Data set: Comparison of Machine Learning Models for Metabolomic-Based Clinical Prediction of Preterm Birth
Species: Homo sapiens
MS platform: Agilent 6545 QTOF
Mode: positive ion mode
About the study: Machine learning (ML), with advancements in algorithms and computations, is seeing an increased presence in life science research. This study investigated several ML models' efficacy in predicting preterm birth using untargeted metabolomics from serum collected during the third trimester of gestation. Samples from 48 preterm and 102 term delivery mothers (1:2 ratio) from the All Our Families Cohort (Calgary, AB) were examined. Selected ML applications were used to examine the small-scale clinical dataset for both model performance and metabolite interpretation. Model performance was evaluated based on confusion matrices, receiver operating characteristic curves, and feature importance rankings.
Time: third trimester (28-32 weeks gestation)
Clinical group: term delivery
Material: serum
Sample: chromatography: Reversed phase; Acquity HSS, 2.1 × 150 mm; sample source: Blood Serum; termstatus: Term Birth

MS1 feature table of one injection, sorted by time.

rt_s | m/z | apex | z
222 | 255.169 | 3.5e2 | -
222 | 130.008 | 3.2e2 | -
223 | 195.099 | 7.8e2 | -
223 | 163.073 | 7.7e2 | -
223 | 95.086 | 8.9e2 | -
223 | 131.049 | 6.3e2 | -
223 | 200.163 | 4.8e2 | -
223 | 416.214 | 3.3e2 | -
223 | 122.096 | 3.2e2 | -
224 | 123.080 | 8.8e2 | -
224 | 169.085 | 5.2e2 | -
224 | 225.043 | 5.1e2 | -
224 | 91.006 | 5.1e2 | -
224 | 249.070 | 4.7e2 | -
224 | 151.075 | 2.9e2 | -
224 | 81.017 | 2.8e2 | -
224 | 192.941 | 2.6e2 | -
224 | 184.003 | 5.4e2 | -
225 | 188.918 | 2.6e2 | -
225 | 249.156 | 7.3e2 | -
225 | 69.495 | 3.5e2 | -
226 | 64.016 | 2.9e2 | -
226 | 245.099 | 3.6e2 | -
226 | 319.135 | 7.8e2 | -
227 | 220.934 | 2.6e2 | -
227 | 233.125 | 5.5e2 | -
227 | 140.107 | 4.7e2 | -
227 | 190.084 | 4.6e2 | -
227 | 228.092 | 2.8e2 | -
227 | 173.030 | 3.4e2 | -
228 | 171.112 | 4.4e2 | -
228 | 430.229 | 3.9e2 | -
229 | 178.083 | 5.0e2 | -
229 | 144.102 | 4.5e2 | -
229 | 193.083 | 2.9e2 | -
229 | 221.078 | 5.4e2 | -
229 | 315.147 | 4.3e2 | -
229 | 102.091 | 4.0e2 | -
229 | 229.104 | 4.6e2 | -
230 | 243.119 | 6.4e2 | -
230 | 192.941 | 2.8e2 | -
230 | 240.120 | 4.0e2 | -
230 | 197.078 | 4.6e2 | -
230 | 64.016 | 3.0e2 | -
231 | 246.169 | 4.8e2 | -
231 | 247.143 | 4.4e2 | -
231 | 527.282 | 5.7e2 | -
232 | 88.952 | 2.7e2 | -
233 | 195.099 | 4.1e2 | -
233 | 171.099 | 3.5e2 | -
233 | 193.046 | 4.3e2 | -
234 | 253.154 | 6.6e2 | -
234 | 242.175 | 5.6e2 | -
235 | 181.083 | 9.3e2 | -
235 | 130.007 | 3.0e2 | -
235 | 208.094 | 4.3e2 | -
235 | 233.125 | 3.7e2 | -
236 | 213.072 | 6.6e2 | -
236 | 289.124 | 4.1e2 | -
236 | 144.102 | 3.8e2 | -
236 | 246.169 | 3.7e2 | -
236 | 214.007 | 8.7e2 | -
236 | 171.112 | 7.4e2 | -
237 | 194.117 | 5.0e2 | -
237 | 178.083 | 2.7e2 | -
237 | 146.980 | 3.0e2 | -
237 | 140.951 | 2.8e2 | -
237 | 192.063 | 4.7e2 | -
238 | 202.047 | 4.0e2 | -
238 | 344.226 | 4.0e2 | -
238 | 291.167 | 4.5e2 | -
238 | 64.016 | 2.9e2 | -
239 | 183.062 | 2.6e2 | -
239 | 144.081 | 4.6e2 | -
240 | 225.110 | 2.7e2 | -
240 | 151.073 | 4.4e2 | -
241 | 390.247 | 5.4e2 | -
241 | 363.161 | 7.4e2 | -
242 | 255.120 | 3.4e2 | -
242 | 180.099 | 6.2e2 | -
243 | 196.058 | 6.6e2 | -
243 | 167.068 | 4.1e2 | -
243 | 239.088 | 3.0e2 | -
244 | 485.271 | 6.6e2 | -
244 | 185.078 | 6.2e2 | -
245 | 243.119 | 5.8e2 | -
245 | 366.237 | 3.9e2 | -
245 | 64.016 | 2.8e2 | -
246 | 638.350 | 5.7e2 | -
246 | 86.517 | 4.5e2 | -
246 | 356.880 | 2.9e2 | -
246 | 259.114 | 4.2e2 | -
246 | 275.079 | 3.2e2 | -
247 | 231.908 | 2.8e2 | -
247 | 209.078 | 4.5e2 | -
247 | 289.124 | 3.6e2 | -
248 | 186.068 | 4.1e2 | -
248 | 255.083 | 3.6e2 | -
248 | 344.193 | 5.4e2 | -
249 | 202.083 | 3.2e2 | -
249 | 163.073 | 6.0e2 | -
249 | 241.104 | 4.7e2 | -
249 | 88.509 | 3.6e2 | -
249 | 130.007 | 3.0e2 | -
250 | 265.119 | 4.6e2 | -
250 | 287.099 | 5.3e2 | -
250 | 366.238 | 6.5e2 | -
251 | 160.133 | 7.8e2 | -
251 | 229.105 | 3.6e2 | -
251 | 114.128 | 3.0e2 | -
252 | 350.205 | 4.4e2 | -
252 | 333.149 | 4.4e2 | -
253 | 213.012 | 6.2e2 | -
253 | 193.143 | 4.9e2 | -
253 | 269.135 | 5.4e2 | -
253 | 278.098 | 2.7e2 | -
254 | 407.187 | 7.0e2 | -
254 | 362.239 | 5.0e2 | -
254 | 614.780 | 4.3e2 | -
254 | 235.093 | 2.9e2 | -
254 | 415.511 | 5.1e2 | -
254 | 596.340 | 4.0e2 | -
254 | 402.234 | 3.8e2 | -
254 | 267.120 | 3.2e2 | -
254 | 294.084 | 2.7e2 | -
255 | 311.886 | 3.2e2 | -
255 | 749.418 | 4.3e2 | -
255 | 97.969 | 2.7e2 | -
255 | 64.016 | 2.4e2 | -
255 | 675.815 | 6.7e2 | 2
255 | 203.138 | 5.6e2 | -
255 | 229.104 | 4.4e2 | -
256 | 303.155 | 8.3e2 | -
256 | 632.300 | 5.8e2 | 2
256 | 220.934 | 3.1e2 | -
257 | 88.509 | 3.6e2 | -
257 | 223.093 | 4.5e2 | -
258 | 186.148 | 6.4e2 | -
258 | 238.179 | 4.8e2 | -
258 | 239.088 | 3.6e2 | -
258 | 227.088 | 3.3e2 | -
258 | 191.067 | 6.0e2 | -
258 | 256.189 | 7.6e2 | -
258 | 596.340 | 6.5e2 | -
258 | 194.116 | 4.4e2 | -
259 | 175.034 | 9.7e2 | -
259 | 363.197 | 6.6e2 | -
259 | 224.126 | 4.1e2 | -
259 | 432.278 | 4.1e2 | -
259 | 192.941 | 3.4e2 | -
259 | 267.119 | 4.2e2 | -
260 | 97.969 | 3.0e2 | -
260 | 860.486 | 3.0e2 | -
260 | 176.065 | 3.2e2 | -
260 | 733.329 | 9.4e2 | 2
260 | 251.124 | 5.9e2 | -
260 | 225.109 | 4.0e2 | -
261 | 441.738 | 4.8e2 | -
261 | 707.408 | 3.1e2 | -
261 | 196.050 | 4.1e2 | -
261 | 88.932 | 2.7e2 | -
261 | 247.141 | 5.0e2 | -
261 | 146.980 | 3.0e2 | -
262 | 196.094 | 7.5e2 | -
262 | 139.075 | 3.6e2 | -
263 | 241.104 | 4.8e2 | -
263 | 246.022 | 3.1e2 | -
263 | 227.088 | 3.2e2 | -
263 | 220.933 | 2.8e2 | -
263 | 451.213 | 5.4e2 | -
264 | 303.140 | 5.0e2 | -
264 | 239.088 | 4.7e2 | -
264 | 356.881 | 3.0e2 | -
264 | 253.104 | 5.2e2 | -
264 | 943.988 | 3.5e2 | -
264 | 402.235 | 4.7e2 | -
264 | 97.969 | 2.8e2 | -
265 | 103.955 | 2.8e2 | -
265 | 223.093 | 4.8e2 | -
265 | 506.276 | 3.3e2 | -
265 | 611.358 | 3.3e2 | -
266 | 111.116 | 6.9e2 | -
266 | 497.272 | 7.7e2 | -
266 | 192.941 | 2.9e2 | -
267 | 263.114 | 6.1e2 | -
267 | 191.067 | 4.4e2 | -
267 | 275.136 | 6.2e2 | -
267 | 193.084 | 4.9e2 | -
267 | 707.407 | 4.0e2 | -
268 | 455.260 | 3.7e2 | -
268 | 97.968 | 2.9e2 | -
268 | 248.125 | 3.0e2 | -
269 | 140.951 | 2.5e2 | -
269 | 497.773 | 3.6e2 | -
269 | 88.509 | 3.2e2 | -
269 | 231.907 | 3.0e2 | -
270 | 358.242 | 6.1e2 | -
270 | 241.104 | 5.5e2 | -
270 | 407.223 | 4.6e2 | -
270 | 120.080 | 4.6e2 | -
271 | 561.811 | 3.5e2 | -
271 | 329.155 | 3.0e2 | -
271 | 267.120 | 2.8e2 | -
271 | 259.151 | 8.1e2 | -
271 | 280.172 | 6.7e2 | -
271 | 220.934 | 3.1e2 | -
272 | 552.806 | 7.0e2 | 2
272 | 513.301 | 3.8e2 | -
272 | 192.099 | 5.6e2 | -
272 | 86.517 | 3.0e2 | -
273 | 504.280 | 3.4e2 | -
273 | 566.329 | 3.0e2 | -
273 | 229.105 | 2.9e2 | -
273 | 588.372 | 2.8e2 | -
274 | 210.109 | 8.0e2 | -
274 | 224.127 | 3.3e2 | -
274 | 64.016 | 2.7e2 | -
274 | 253.140 | 3.0e2 | -
275 | 358.208 | 4.1e2 | -
275 | 241.104 | 4.1e2 | -
275 | 146.980 | 3.2e2 | -
276 | 239.125 | 8.5e2 | -
276 | 192.941 | 4.1e2 | -
276 | 225.109 | 3.4e2 | -
276 | 220.933 | 2.8e2 | -
276 | 608.340 | 6.2e2 | 2
276 | 212.071 | 3.7e2 | -
276 | 347.166 | 3.7e2 | -
277 | 199.130 | 3.9e2 | -
277 | 193.083 | 3.3e2 | -
278 | 239.088 | 4.9e2 | -
278 | 559.813 | 3.8e2 | -
278 | 209.078 | 4.2e2 | -
278 | 100.075 | 3.2e2 | -
278 | 97.968 | 2.6e2 | -
279 | 225.073 | 4.2e2 | -
279 | 231.907 | 3.0e2 | -
279 | 234.122 | 3.4e2 | -
279 | 237.108 | 2.8e2 | -
280 | 513.302 | 3.3e2 | -
280 | 205.044 | 3.0e2 | -
280 | 663.874 | 6.2e2 | -
280 | 265.103 | 2.8e2 | -
280 | 183.062 | 8.7e2 | -
280 | 402.268 | 6.5e2 | -
281 | 476.266 | 4.6e2 | -
281 | 251.124 | 5.0e2 | -
281 | 283.150 | 4.6e2 | -
281 | 225.109 | 3.4e2 | -
281 | 211.057 | 3.3e2 | -
282 | 286.237 | 5.3e2 | -
282 | 531.800 | 5.1e2 | -
282 | 267.119 | 6.1e2 | -
282 | 163.549 | 4.6e2 | -
282 | 664.375 | 4.4e2 | -
282 | 728.412 | 2.9e2 | -
282 | 229.106 | 7.0e2 | -
283 | 335.135 | 7.1e2 | -
283 | 386.202 | 4.6e2 | -
283 | 532.302 | 3.3e2 | -
283 | 241.104 | 2.9e2 | -
284 | 624.369 | 5.3e2 | -
284 | 587.836 | 3.9e2 | -
284 | 192.941 | 3.4e2 | -
284 | 427.740 | 5.7e2 | -
284 | 719.408 | 4.8e2 | -
284 | 103.054 | 2.7e2 | -
285 | 483.274 | 9.6e2 | 2
285 | 587.334 | 5.0e2 | -
285 | 461.217 | 3.7e2 | -
285 | 719.909 | 4.3e2 | -
285 | 677.396 | 2.6e2 | -
285 | 428.242 | 3.8e2 | -
285 | 597.765 | 3.7e2 | -
285 | 608.757 | 3.6e2 | -
286 | 411.495 | 4.3e2 | -
286 | 775.444 | 3.7e2 | -
286 | 670.880 | 2.7e2 | -
286 | 255.119 | 4.9e2 | -
286 | 642.868 | 4.2e2 | 2
287 | 525.739 | 5.9e2 | -
287 | 126.091 | 5.8e2 | -
287 | 363.477 | 4.5e2 | -
287 | 735.436 | 4.1e2 | -
287 | 774.941 | 3.8e2 | -
287 | 283.114 | 3.6e2 | -
287 | 726.415 | 2.7e2 | -
287 | 830.977 | 3.1e2 | -
288 | 666.270 | 5.1e2 | -
288 | 261.156 | 3.4e2 | -
288 | 655.279 | 3.0e2 | -
288 | 88.509 | 3.0e2 | -
288 | 253.104 | 6.4e2 | -
289 | 139.075 | 5.1e2 | -
289 | 391.191 | 3.4e2 | -
289 | 864.407 | 2.6e2 | -
289 | 165.088 | 5.7e2 | -
289 | 272.185 | 4.8e2 | -
289 | 231.908 | 2.9e2 | -
290 | 446.293 | 3.3e2 | -
290 | 191.068 | 3.0e2 | -
290 | 475.323 | 9.1e2 | -
290 | 239.124 | 2.8e2 | -
290 | 421.239 | 7.9e2 | -
290 | 318.164 | 6.9e2 | -
290 | 613.338 | 3.8e2 | -
291 | 225.073 | 9.2e2 | -
291 | 123.080 | 4.2e2 | -
291 | 698.904 | 2.9e2 | -
291 | 317.155 | 3.1e2 | -
291 | 70.991 | 3.1e2 | -
291 | 846.502 | 2.7e2 | -
292 | 943.558 | 5.9e2 | 1
292 | 201.111 | 3.5e2 | -
292 | 539.310 | 7.8e2 | -
292 | 225.110 | 5.3e2 | -
292 | 698.403 | 3.5e2 | -
292 | 122.096 | 3.4e2 | -
293 | 372.224 | 4.4e2 | -
293 | 352.164 | 3.4e2 | -
293 | 97.968 | 2.4e2 | -
294 | 753.936 | 2.5e2 | -
294 | 209.114 | 2.5e2 | -
294 | 153.055 | 4.6e2 | -
294 | 181.084 | 5.1e2 | -
294 | 595.346 | 3.2e2 | -
295 | 100.075 | 2.9e2 | -
295 | 233.078 | 4.9e2 | -
295 | 221.078 | 4.8e2 | -
295 | 239.124 | 4.2e2 | -
295 | 356.880 | 3.9e2 | -
295 | 283.113 | 2.8e2 | -
296 | 268.151 | 2.8e2 | -
296 | 199.094 | 8.8e2 | -
296 | 340.177 | 6.1e2 | -
296 | 243.119 | 6.3e2 | -
296 | 601.350 | 3.2e2 | -
297 | 231.907 | 2.7e2 | -
297 | 70.991 | 3.1e2 | -
297 | 705.912 | 7.1e2 | -
297 | 545.816 | 3.0e2 | -
299 | 251.124 | 3.7e2 | -
299 | 465.265 | 5.2e2 | -
299 | 122.096 | 2.9e2 | -
299 | 165.088 | 5.9e2 | -
299 | 88.932 | 3.2e2 | -
300 | 816.478 | 6.9e2 | -
300 | 271.114 | 6.8e2 | -
300 | 760.944 | 6.3e2 | 1
300 | 207.098 | 4.4e2 | -
300 | 706.413 | 3.9e2 | -
301 | 221.114 | 4.7e2 | -
301 | 109.101 | 5.5e2 | -
301 | 175.073 | 4.2e2 | -
301 | 100.075 | 2.9e2 | -
301 | 817.480 | 4.2e2 | -
301 | 105.033 | 4.1e2 | -
302 | 873.015 | 3.1e2 | -
302 | 219.062 | 4.6e2 | -
302 | 816.980 | 5.4e2 | -
303 | 761.446 | 6.3e2 | -
303 | 362.189 | 4.7e2 | -
303 | 111.080 | 4.2e2 | -
303 | 235.093 | 3.8e2 | -
303 | 247.093 | 6.6e2 | -
303 | 927.546 | 3.8e2 | -
304 | 199.093 | 4.6e2 | -
304 | 872.012 | 4.5e2 | -
304 | 928.549 | 2.9e2 | -
305 | 177.088 | 6.0e2 | -
305 | 539.302 | 5.9e2 | -
305 | 872.513 | 5.5e2 | -
305 | 983.080 | 2.6e2 | -
305 | 115.962 | 2.4e2 | -
305 | 335.137 | 5.7e2 | -
305 | 361.182 | 3.2e2 | -
306 | 145.070 | 5.4e2 | -
306 | 928.048 | 3.6e2 | -
306 | 509.291 | 3.0e2 | -
306 | 189.089 | 3.2e2 | -
306 | 384.203 | 5.0e2 | -
307 | 251.184 | 7.9e2 | -
307 | 943.988 | 3.4e2 | -
307 | 287.146 | 3.1e2 | -
307 | 150.089 | 3.3e2 | -
307 | 124.557 | 3.0e2 | -
307 | 271.114 | 2.7e2 | -
307 | 207.063 | 4.5e2 | -
307 | 192.942 | 3.0e2 | -
309 | 232.985 | 7.3e2 | -
309 | 109.100 | 4.2e2 | -
309 | 115.961 | 2.6e2 | -
310 | 91.006 | 4.6e2 | -
310 | 329.155 | 3.6e2 | -
310 | 269.098 | 4.8e2 | -
311 | 106.004 | 4.0e2 | -
311 | 405.208 | 3.5e2 | -
312 | 164.104 | 4.1e2 | -
312 | 285.129 | 3.7e2 | -
312 | 146.980 | 2.8e2 | -
